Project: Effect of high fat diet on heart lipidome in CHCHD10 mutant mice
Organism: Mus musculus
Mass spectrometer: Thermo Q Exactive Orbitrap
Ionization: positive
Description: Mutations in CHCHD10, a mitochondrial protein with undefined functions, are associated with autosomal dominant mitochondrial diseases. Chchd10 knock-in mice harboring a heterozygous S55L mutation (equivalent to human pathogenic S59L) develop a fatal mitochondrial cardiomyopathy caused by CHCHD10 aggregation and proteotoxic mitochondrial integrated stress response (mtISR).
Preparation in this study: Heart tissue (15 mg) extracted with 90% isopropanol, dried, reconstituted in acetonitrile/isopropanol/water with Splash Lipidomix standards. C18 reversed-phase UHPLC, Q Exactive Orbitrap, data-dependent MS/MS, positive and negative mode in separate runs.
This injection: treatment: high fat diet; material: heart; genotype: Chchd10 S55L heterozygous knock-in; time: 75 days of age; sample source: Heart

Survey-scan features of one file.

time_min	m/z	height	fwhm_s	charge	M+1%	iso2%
19.34	725.528	6.8e5	10	-	-	-
19.34	848.649	6.7e5	10	-	-	-
19.36	876.586	1.6e6	9	1	67	-
19.36	586.519	1.2e6	7	1	27	-
19.36	849.584	6.3e5	6	-	-	-
19.38	820.584	5.6e6	9	1	53	-
19.38	767.615	1.1e6	10	-	-	-
19.40	794.469	1.7e6	8	-	-	-
19.40	812.536	1.5e6	8	-	-	-
19.40	804.625	1.5e6	13	-	-	-
19.40	882.672	8.2e5	9	-	-	-
19.40	623.504	7.2e5	7	-	-	-
19.42	764.559	2.5e6	6	1	57	-
19.42	895.690	2.4e6	9	1	73	26
19.44	573.487	1.4e6	12	-	-	-
19.44	812.693	1.3e6	6	-	-	-
19.44	808.621	1.3e6	12	-	-	-
19.44	812.550	7.8e5	6	-	-	-
19.44	805.593	6.6e5	8	-	-	-
19.44	690.577	6.5e5	9	-	-	-
19.46	371.315	3.8e6	38	-	-	-
19.46	388.341	7.3e5	15	-	-	-
19.46	550.628	7.0e5	31	-	-	-
19.48	832.522	2.3e6	10	1	53	25
19.48	881.674	8.6e5	8	-	-	-
19.50	629.550	2.7e6	12	1	47	-
19.50	524.576	1.3e6	8	-	-	-
19.50	787.679	9.0e5	7	-	-	-
19.50	632.525	6.9e5	6	-	-	-
19.50	605.550	5.8e5	6	-	-	-
19.52	758.568	4.6e6	13	-	-	-
19.52	531.407	2.4e6	40	1	41	-
19.52	736.576	1.1e6	7	-	-	-
19.52	372.319	9.2e5	18	-	-	-
19.52	686.556	8.4e5	6	-	-	-
19.54	732.553	4.7e6	10	1	61	-
19.54	716.595	8.7e5	6	-	-	-
19.54	633.580	6.2e5	5	-	-	-
19.55	676.526	4.6e6	10	1	47	18
19.55	639.496	1.9e6	6	-	-	-
19.55	655.469	1.4e6	7	-	-	-
19.55	848.271	1.0e6	8	-	-	-
19.55	339.289	3.5e5	17	-	-	-
19.57	850.629	5.6e6	7	1	48	21
19.57	723.509	4.8e6	8	1	52	-
19.57	800.555	3.2e6	20	-	-	-
19.57	708.511	3.1e6	7	1	37	-
19.57	960.768	2.8e6	7	1	62	-
19.57	707.489	1.7e6	5	-	-	-
19.57	1186.763	1.7e6	6	-	-	-
19.57	361.273	9.0e5	6	-	-	-
19.59	736.544	5.5e6	8	1	51	-
19.59	784.579	5.2e6	10	-	-	-
19.59	918.684	4.1e6	8	1	59	-
19.59	611.541	3.6e6	8	1	58	-
19.59	607.390	1.8e6	10	-	-	-
19.59	484.282	1.6e6	6	-	-	-
19.59	392.291	1.3e6	8	-	-	-
19.59	738.582	1.0e6	6	-	-	-
19.61	826.628	5.6e6	10	1	42	-
19.61	502.292	2.0e6	7	-	-	-
19.63	490.425	2.3e6	9	-	-	-
19.63	801.560	2.0e6	13	-	-	-
19.63	730.562	1.5e6	6	-	-	-
19.67	473.398	2.7e6	11	-	-	-
19.67	827.574	2.6e6	18	-	-	-
19.67	799.604	2.3e6	6	-	-	-
19.73	810.636	9.0e5	8	-	-	-
19.75	844.606	2.4e6	11	1	68	-
19.75	540.533	1.2e6	10	-	-	-
19.76	704.556	6.2e6	9	1	36	-
19.76	826.572	4.0e6	30	-	-	-
19.76	781.623	3.6e6	13	1	72	-
19.78	773.585	9.8e5	7	-	-	-
19.80	656.569	1.7e6	6	-	-	-
19.82	625.519	1.6e6	8	-	-	-
19.82	890.661	1.5e6	8	-	-	-
19.84	815.714	3.1e6	9	-	-	-
19.84	655.564	2.3e6	10	-	-	-
19.84	767.578	1.7e6	12	-	-	-
19.84	815.698	1.5e6	8	-	-	-
19.84	587.539	1.2e6	6	-	-	-
19.84	791.581	1.1e6	8	-	-	-
19.86	720.588	1.3e6	17	-	-	-
19.86	731.607	1.0e6	27	-	-	-
19.86	603.534	8.6e5	10	-	-	-
19.86	829.677	7.9e5	5	-	-	-
19.88	660.555	5.5e6	10	1	47	-
19.88	818.563	5.3e6	10	1	43	-
19.88	798.635	4.2e6	12	1	49	-
19.88	916.745	2.6e6	8	1	50	-
19.88	641.514	1.6e6	8	-	-	-
19.88	734.604	1.3e6	6	-	-	-
19.88	313.273	1.0e6	10	-	-	-
19.90	803.572	9.6e5	14	-	-	-
19.90	943.720	4.9e5	8	-	-	-
19.92	534.524	2.9e6	10	1	45	-
19.92	552.535	2.1e6	9	-	-	-
19.92	799.543	5.5e5	12	-	-	-
19.92	560.470	3.2e5	8	-	-	-
19.94	750.537	4.6e6	10	1	51	-
19.94	559.516	3.5e6	8	1	42	-
19.94	833.651	2.9e6	16	1	52	-
19.94	852.585	2.7e6	10	1	67	29
19.94	610.624	2.1e6	9	1	61	-
19.94	1074.063	1.6e6	6	1	78	-
19.94	663.495	1.5e6	9	1	54	-
19.94	575.490	1.3e6	8	1	47	-
19.94	595.587	1.3e6	6	-	-	-
19.94	282.279	1.2e6	9	-	-	-
19.94	785.591	1.1e6	22	-	-	-
19.94	581.572	1.1e6	9	1	26	-
19.94	747.607	1.1e6	10	-	-	-
19.94	679.469	8.5e5	9	-	-	-
19.94	1096.043	7.9e5	8	-	-	-
19.94	860.612	7.1e5	16	-	-	-
19.94	773.624	5.4e5	8	-	-	-
19.94	870.615	5.3e5	8	-	-	-
19.94	723.511	5.1e5	9	-	-	-
19.94	643.527	5.0e5	7	-	-	-
19.94	737.591	4.8e5	6	-	-	-
19.94	840.574	4.4e5	8	-	-	-
19.96	852.646	3.1e6	10	1	71	16
19.96	823.604	1.7e6	22	-	-	-
19.96	689.510	1.4e6	9	1	55	-
19.96	582.594	1.3e6	7	1	45	-
19.96	584.561	1.1e6	10	1	39	-
19.96	596.609	1.1e6	8	1	41	-
19.96	735.572	7.4e5	24	-	-	-
19.96	771.635	6.6e5	3	-	-	-
19.96	745.592	6.5e5	13	-	-	-
19.96	667.528	5.8e5	7	-	-	-
19.96	745.621	4.9e5	21	-	-	-
19.96	385.273	4.5e5	7	-	-	-
19.96	724.563	4.2e5	8	-	-	-
19.98	804.589	4.2e6	10	1	60	-
19.98	775.605	1.1e6	16	-	-	-
19.98	553.538	8.3e5	10	-	-	-
19.98	775.546	7.1e5	14	-	-	-
19.98	736.585	6.3e5	6	-	-	-
19.98	921.591	5.7e5	6	-	-	-
20.00	844.644	6.0e6	15	1	55	28
20.00	827.618	1.2e6	10	1	44	-
20.00	798.538	1.2e6	10	-	-	-
20.00	766.536	1.1e6	14	1	69	-
20.00	705.486	8.2e5	8	1	52	23
20.00	849.597	7.3e5	6	1	53	-
20.00	895.573	6.2e5	10	-	-	-
20.00	865.572	5.2e5	5	1	67	-
20.00	665.510	5.1e5	8	-	-	-
20.00	564.535	3.6e5	20	-	-	-
20.01	622.540	7.5e5	8	1	34	-
20.01	822.537	5.5e5	8	1	55	-
20.01	872.684	5.2e5	10	-	-	-
20.01	824.554	4.5e5	9	-	-	-
20.01	724.526	3.1e5	8	-	-	-
20.01	520.509	3.0e5	23	-	-	-
20.03	808.582	3.6e6	13	1	50	-
20.03	832.582	7.8e5	13	-	-	-
20.03	1177.782	7.6e5	7	1	85	-
20.03	704.594	5.5e5	10	-	-	-
20.03	818.597	4.1e5	13	-	-	-
20.03	383.330	3.7e5	8	-	-	-
20.03	914.725	2.9e5	6	-	-	-
20.05	731.577	3.8e6	9	1	26	-
20.05	874.667	3.8e6	10	1	58	18
20.05	1155.801	2.6e6	8	1	67	33
20.05	816.525	1.2e6	6	1	54	-
20.05	578.550	1.2e6	8	1	39	-
20.05	742.536	9.1e5	10	1	42	-
20.05	637.556	6.0e5	6	-	-	-
20.05	1025.738	5.8e5	9	-	-	-
20.05	819.644	5.3e5	21	-	-	-
20.05	579.534	4.0e5	6	-	-	-
20.05	832.656	3.6e5	29	-	-	-
20.05	837.682	3.5e5	7	-	-	-
20.05	717.589	3.3e5	6	-	-	-
20.05	546.524	3.0e5	14	-	-	-
20.05	612.183	2.8e5	16	-	-	-
20.05	830.565	2.8e5	8	-	-	-
20.07	710.570	1.5e6	10	1	51	-
20.07	560.540	1.2e6	9	1	45	-
20.07	608.525	6.1e5	12	1	51	-
20.07	990.742	5.5e5	7	-	-	-
20.07	705.597	4.0e5	10	-	-	-
20.07	732.610	3.3e5	9	-	-	-
20.07	387.289	3.0e5	7	-	-	-
20.09	794.612	2.2e6	15	-	-	-
20.09	890.662	8.6e5	8	1	59	-
20.09	836.544	3.0e5	12	-	-	-
20.09	642.582	2.9e5	3	-	-	-
20.11	784.525	2.9e6	10	1	48	18
20.11	540.534	7.5e5	9	1	43	-
20.11	806.567	6.9e5	17	1	63	-
20.11	671.564	3.3e5	10	-	-	-
20.13	755.577	4.8e6	13	1	32	-
20.13	822.599	2.7e6	12	-	-	-
20.13	1191.771	2.4e6	21	-	-	-
20.13	847.690	1.4e6	8	1	51	-
20.13	783.572	6.7e5	23	-	-	-
